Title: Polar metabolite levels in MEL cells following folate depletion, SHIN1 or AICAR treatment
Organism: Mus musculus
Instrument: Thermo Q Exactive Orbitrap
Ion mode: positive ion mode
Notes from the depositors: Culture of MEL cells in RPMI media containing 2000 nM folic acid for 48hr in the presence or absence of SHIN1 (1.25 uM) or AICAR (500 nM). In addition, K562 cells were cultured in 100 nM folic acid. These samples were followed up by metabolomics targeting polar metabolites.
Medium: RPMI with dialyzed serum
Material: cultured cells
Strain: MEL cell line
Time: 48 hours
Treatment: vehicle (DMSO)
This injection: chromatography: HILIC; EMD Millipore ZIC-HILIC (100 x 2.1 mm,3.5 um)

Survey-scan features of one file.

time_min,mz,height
11.22,208.046,2.5e5
11.22,319.114,2.5e5
11.26,257.077,8.0e5
11.26,333.094,5.2e5
11.26,116.034,3.3e5
11.26,619.949,3.1e5
11.26,620.199,2.9e5
11.26,447.119,2.8e5
11.26,137.059,2.2e5
11.26,369.101,2.2e5
11.30,207.062,1.0e6
11.30,303.048,4.7e5
11.30,305.062,4.4e5
11.30,233.015,3.9e5
11.30,172.061,2.6e5
11.30,134.045,2.5e5
11.32,527.130,1.1e6
11.34,509.119,1.3e6
11.34,744.084,1.0e6
11.34,372.545,9.5e5
11.34,247.094,9.4e5
11.34,287.088,7.3e5
11.34,305.098,6.5e5
11.34,261.037,5.8e5
11.34,203.067,4.9e5
11.34,172.116,2.9e5
11.34,443.068,2.9e5
11.34,185.092,2.9e5
11.34,619.823,2.7e5
11.38,177.087,1.3e6
11.38,144.066,6.0e5
11.38,199.108,4.8e5
11.38,113.071,3.6e5
11.38,620.074,3.2e5
11.38,283.019,3.2e5
11.38,289.115,2.9e5
11.38,225.016,2.8e5
11.38,329.098,2.7e5
11.38,310.201,2.6e5
11.38,127.039,2.3e5
